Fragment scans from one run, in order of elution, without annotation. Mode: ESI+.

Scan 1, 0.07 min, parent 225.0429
[57.071, 1]
[67.055, 1]
[69.071, 1]
[73.047, 1]
[75.044, 1]
[81.070, 1]
[91.058, 2]
[93.055, 1]
[95.086, 1]
[109.102, 1]
[207.032, 1]
[209.012, 2]
[209.029, 1]
[211.009, 2]
[222.809, 1]
[222.812, 1]
[225.043, 100]

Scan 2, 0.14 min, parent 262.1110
[73.047, 48]
[88.022, 2]
[91.058, 57]
[221.084, 12]
[224.185, 2]
[224.188, 5]
[232.064, 2]
[239.095, 100]

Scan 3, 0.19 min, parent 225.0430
[73.047, 1]
[75.044, 1]
[91.058, 1]
[93.055, 1]
[95.086, 1]
[207.032, 2]
[209.012, 2]
[211.008, 1]
[225.043, 100]

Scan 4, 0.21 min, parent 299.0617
[73.047, 12]
[91.058, 12]
[190.065, 11]
[217.999, 100]
[218.003, 32]
[218.005, 31]
[218.007, 23]
[218.009, 19]
[225.043, 14]
[227.040, 11]
[243.983, 9]
[268.978, 20]
[268.996, 18]
[269.978, 16]
[285.010, 11]
[285.027, 37]
[285.034, 10]
[286.009, 15]

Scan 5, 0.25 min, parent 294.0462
[91.058, 5]
[149.023, 3]
[224.190, 5]
[224.193, 7]
[239.095, 5]
[252.983, 5]
[266.015, 5]
[266.999, 4]
[268.978, 7]
[269.015, 100]
[270.994, 7]
[271.030, 31]
[283.030, 3]
[284.026, 6]
[285.009, 48]
[287.025, 5]
[289.005, 4]
[294.046, 26]

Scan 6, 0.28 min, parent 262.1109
[73.047, 43]
[91.058, 48]
[221.084, 8]
[224.191, 4]
[239.095, 100]

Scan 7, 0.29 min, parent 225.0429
[55.055, 1]
[69.070, 1]
[73.047, 1]
[75.044, 1]
[81.070, 1]
[91.058, 2]
[93.055, 1]
[95.086, 1]
[109.101, 1]
[207.032, 1]
[209.012, 2]
[211.008, 1]
[225.043, 100]

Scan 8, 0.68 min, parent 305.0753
[131.995, 14]
[132.991, 31]
[144.991, 15]
[156.991, 25]
[159.006, 100]
[173.022, 24]
[175.001, 79]
[176.033, 47]
[177.017, 95]
[190.996, 30]
[201.017, 35]
[202.996, 31]
[218.043, 51]
[219.027, 17]
[220.023, 45]
[229.012, 53]
[234.015, 13]
[305.075, 37]

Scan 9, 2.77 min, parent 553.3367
[68.092, 6]
[74.097, 100]
[86.064, 6]
[199.120, 6]
[202.941, 6]
[218.765, 7]
[218.768, 45]
[218.771, 13]
[218.773, 18]
[218.775, 12]
[238.848, 6]
[303.327, 23]
[327.201, 12]
[400.290, 15]
[449.468, 6]
[459.369, 6]
[497.842, 6]
[545.059, 6]

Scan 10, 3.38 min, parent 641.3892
[57.071, 4]
[74.097, 100]
[101.046, 4]
[133.086, 6]
[217.898, 6]
[217.902, 42]
[217.905, 9]
[217.907, 10]
[217.909, 9]
[217.912, 7]
[218.877, 4]
[303.330, 11]
[415.253, 17]
[425.713, 4]
[430.383, 4]
[488.343, 13]
[506.200, 4]
[540.727, 4]

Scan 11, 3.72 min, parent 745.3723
[144.081, 28]
[212.128, 11]
[218.043, 14]
[218.046, 3]
[218.049, 4]
[218.051, 3]
[224.128, 3]
[303.326, 3]
[355.201, 100]

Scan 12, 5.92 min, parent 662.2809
[57.071, 16]
[74.097, 100]
[109.149, 2]
[153.097, 2]
[173.210, 2]
[183.841, 2]
[216.778, 21]
[216.781, 22]
[216.784, 12]
[216.786, 9]
[216.789, 9]
[216.791, 6]
[216.793, 3]
[258.078, 2]
[303.325, 7]
[303.331, 6]
[435.243, 2]
[594.999, 2]

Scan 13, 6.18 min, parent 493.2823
[74.097, 13]
[101.093, 5]
[120.964, 5]
[128.022, 5]
[137.927, 5]
[177.013, 5]
[184.208, 5]
[186.198, 5]
[224.213, 10]
[224.216, 15]
[229.790, 6]
[293.078, 5]
[296.694, 5]
[303.328, 10]
[363.321, 6]
[452.256, 100]
[458.751, 6]
[493.283, 7]

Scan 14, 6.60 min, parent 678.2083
[138.053, 7]
[251.137, 6]
[303.168, 3]
[303.330, 4]
[326.993, 10]
[331.163, 4]
[348.189, 9]
[360.153, 6]
[369.040, 4]
[370.035, 100]
[374.169, 4]
[375.177, 3]
[376.184, 9]
[492.108, 2]
[538.114, 8]
[581.156, 3]
[635.166, 22]
[678.208, 13]

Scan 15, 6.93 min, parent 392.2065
[57.071, 9]
[69.034, 8]
[74.097, 100]
[165.055, 16]
[181.050, 25]
[218.922, 5]
[251.091, 12]
[287.091, 2]
[319.117, 24]

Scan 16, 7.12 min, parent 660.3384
[54.950, 5]
[57.071, 15]
[59.984, 5]
[74.097, 100]
[103.045, 5]
[148.982, 5]
[152.888, 5]
[224.194, 8]
[224.197, 18]
[258.811, 6]
[279.346, 5]
[303.327, 11]
[331.121, 5]
[379.268, 5]
[423.744, 5]
[460.403, 5]
[501.305, 6]
[520.417, 7]

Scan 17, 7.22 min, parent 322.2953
[57.071, 7]
[74.097, 100]
[159.998, 5]
[283.030, 3]
[299.062, 15]
[303.327, 10]

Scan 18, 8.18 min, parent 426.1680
[57.071, 9]
[74.097, 100]
[159.998, 3]
[215.011, 2]
[255.005, 2]
[255.042, 41]
[320.045, 2]
[335.068, 6]
[353.078, 15]

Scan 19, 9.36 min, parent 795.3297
[121.065, 3]
[160.035, 5]
[205.095, 5]
[294.142, 9]
[303.328, 4]
[363.164, 5]
[391.195, 14]
[413.177, 7]
[460.216, 6]
[474.200, 7]
[482.198, 3]
[513.247, 4]
[541.242, 7]
[584.284, 16]
[630.290, 14]
[699.347, 3]
[727.342, 100]
[749.324, 5]

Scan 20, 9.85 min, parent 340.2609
[57.071, 11]
[74.097, 100]
[98.985, 49]
[155.047, 4]
[303.329, 6]

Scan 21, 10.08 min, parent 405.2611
[50.955, 3]
[55.037, 3]
[57.071, 6]
[63.995, 3]
[64.978, 5]
[65.056, 4]
[74.097, 3]
[79.050, 3]
[116.048, 3]
[137.016, 3]
[139.075, 3]
[205.234, 3]
[300.819, 3]
[307.708, 3]
[327.163, 3]
[354.844, 3]
[387.251, 4]
[405.261, 100]

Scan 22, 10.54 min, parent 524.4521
[57.071, 9]
[74.097, 100]
[89.060, 3]
[100.112, 4]
[184.889, 12]
[252.876, 9]
[303.324, 4]
[303.330, 13]

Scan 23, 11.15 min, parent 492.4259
[57.071, 12]
[74.097, 100]
[81.914, 2]
[99.953, 2]
[203.867, 2]
[217.227, 34]
[217.231, 6]
[217.233, 8]
[217.235, 6]
[217.237, 5]
[224.211, 2]
[274.264, 2]
[293.986, 2]
[303.325, 6]
[303.331, 6]
[445.765, 3]
[486.482, 3]
[489.469, 2]

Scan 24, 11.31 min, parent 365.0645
[57.071, 11]
[74.097, 100]
[107.086, 2]
[159.998, 4]
[303.327, 5]

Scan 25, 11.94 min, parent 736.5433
[57.071, 13]
[74.097, 100]
[327.078, 2]
[383.141, 5]
[439.203, 6]
[495.266, 11]
[551.329, 5]
[607.391, 3]

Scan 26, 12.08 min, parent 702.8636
[74.097, 5]
[90.977, 67]
[158.964, 61]
[226.951, 100]
[294.939, 3]
[303.328, 3]
[362.926, 4]

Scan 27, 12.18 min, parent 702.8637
[74.097, 2]
[90.977, 75]
[158.964, 64]
[226.951, 100]
[294.939, 3]
[362.926, 6]

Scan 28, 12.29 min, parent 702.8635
[90.977, 79]
[158.964, 64]
[226.951, 100]
[294.939, 3]
[362.926, 5]

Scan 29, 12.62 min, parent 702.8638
[90.977, 68]
[158.964, 58]
[226.951, 100]
[294.939, 3]
[362.926, 5]

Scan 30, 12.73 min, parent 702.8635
[90.977, 68]
[158.964, 56]
[226.951, 100]
[294.939, 3]
[362.926, 5]

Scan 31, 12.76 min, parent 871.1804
[64.978, 8]
[90.977, 79]
[93.101, 6]
[158.964, 62]
[159.998, 8]
[226.951, 100]
[230.161, 6]
[294.939, 8]
[303.329, 40]
[345.690, 6]
[362.926, 10]
[368.710, 6]
[460.167, 6]
[492.745, 6]
[577.055, 6]
[625.001, 6]
[742.518, 6]
[801.171, 6]

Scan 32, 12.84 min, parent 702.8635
[90.977, 73]
[158.964, 63]
[226.951, 100]
[294.939, 3]
[362.926, 5]

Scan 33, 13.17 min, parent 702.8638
[90.977, 68]
[158.964, 58]
[217.080, 2]
[226.951, 100]
[294.939, 3]
[362.926, 5]

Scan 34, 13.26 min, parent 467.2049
[51.911, 4]
[62.982, 38]
[198.965, 94]
[224.944, 3]
[242.955, 40]
[311.090, 47]
[337.069, 2]
[355.080, 74]
[399.179, 7]
[467.205, 100]

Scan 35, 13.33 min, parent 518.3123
[57.071, 10]
[64.016, 3]
[71.086, 6]
[74.097, 40]
[202.962, 92]
[220.973, 100]
[235.130, 4]
[243.989, 2]
[261.999, 2]
[303.330, 5]
[315.087, 4]
[333.098, 25]
[445.223, 5]

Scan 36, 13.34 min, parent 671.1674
[51.911, 3]
[62.982, 6]
[198.965, 27]
[242.955, 14]
[311.090, 14]
[355.080, 26]
[467.205, 100]

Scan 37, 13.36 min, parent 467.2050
[51.911, 3]
[62.982, 30]
[198.965, 83]
[224.944, 3]
[242.955, 35]
[311.090, 42]
[355.080, 69]
[467.205, 100]

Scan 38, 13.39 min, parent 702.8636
[90.977, 74]
[158.964, 64]
[226.951, 100]
[294.939, 2]
[362.926, 6]

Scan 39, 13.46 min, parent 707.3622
[142.939, 2]
[159.998, 1]
[176.839, 1]
[195.060, 1]
[224.236, 1]
[224.239, 2]
[226.951, 1]
[239.087, 2]
[265.102, 1]
[283.113, 1]
[284.266, 1]
[287.147, 1]
[309.128, 1]
[543.387, 1]
[587.413, 22]
[675.407, 1]
[702.844, 1]
[707.362, 100]

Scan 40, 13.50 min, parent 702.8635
[90.977, 68]
[158.964, 61]
[226.951, 100]
[294.939, 3]
[362.926, 6]

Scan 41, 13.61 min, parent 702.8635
[90.977, 65]
[158.964, 57]
[226.951, 100]
[294.939, 3]
[362.926, 5]

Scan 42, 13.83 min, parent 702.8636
[90.977, 67]
[158.964, 55]
[226.951, 100]
[294.939, 2]
[362.926, 5]

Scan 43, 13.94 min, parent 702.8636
[90.977, 85]
[158.964, 68]
[226.951, 100]
[362.926, 5]

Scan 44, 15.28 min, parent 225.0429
[69.071, 1]
[73.047, 2]
[75.044, 1]
[81.070, 1]
[83.086, 1]
[91.058, 1]
[93.055, 1]
[95.086, 1]
[109.101, 1]
[207.032, 1]
[209.012, 2]
[209.029, 1]
[211.008, 2]
[223.239, 1]
[223.248, 1]
[225.043, 100]

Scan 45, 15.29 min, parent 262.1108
[73.047, 40]
[91.058, 50]
[221.084, 7]
[223.064, 2]
[224.185, 3]
[239.095, 100]

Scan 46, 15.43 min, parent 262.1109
[73.047, 41]
[91.058, 51]
[221.085, 10]
[225.043, 3]
[239.095, 100]

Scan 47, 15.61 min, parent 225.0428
[57.071, 1]
[67.055, 1]
[73.047, 1]
[75.044, 1]
[81.070, 1]
[83.086, 1]
[91.058, 2]
[93.055, 1]
[95.086, 1]
[169.101, 1]
[207.032, 1]
[209.012, 2]
[209.029, 1]
[211.008, 2]
[225.043, 100]

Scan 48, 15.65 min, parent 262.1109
[73.047, 43]
[91.058, 54]
[221.084, 11]
[224.189, 4]
[239.095, 100]

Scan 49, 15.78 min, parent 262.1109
[73.047, 46]
[91.058, 59]
[221.084, 9]
[224.189, 3]
[224.192, 2]
[239.095, 100]

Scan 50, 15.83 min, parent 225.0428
[57.071, 1]
[73.047, 2]
[75.044, 1]
[91.058, 2]
[93.055, 1]
[95.086, 1]
[207.033, 2]
[209.009, 1]
[209.011, 2]
[209.029, 1]
[211.009, 1]
[220.222, 1]
[225.043, 100]

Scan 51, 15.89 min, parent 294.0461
[56.031, 3]
[73.047, 5]
[91.058, 3]
[221.140, 3]
[224.191, 5]
[224.195, 5]
[239.095, 4]
[252.983, 6]
[266.015, 7]
[266.999, 9]
[268.978, 9]
[269.015, 100]
[270.994, 5]
[271.030, 31]
[284.026, 11]
[285.010, 39]
[287.025, 6]
[294.046, 25]

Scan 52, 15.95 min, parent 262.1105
[73.047, 49]
[73.962, 3]
[91.058, 62]
[91.904, 5]
[221.084, 11]
[224.184, 3]
[224.186, 4]
[227.045, 3]
[232.093, 3]
[232.096, 5]
[233.815, 7]
[233.819, 6]
[238.203, 4]
[239.095, 100]
[239.991, 5]
[240.890, 5]
[240.894, 9]
[240.897, 4]

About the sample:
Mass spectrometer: Q Exactive HF
Preparation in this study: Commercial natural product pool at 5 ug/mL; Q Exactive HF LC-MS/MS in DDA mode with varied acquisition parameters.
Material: commercial natural products pool
Method: DDA, MS2 resolution 120K
Dose: 5 ug/mL
Title: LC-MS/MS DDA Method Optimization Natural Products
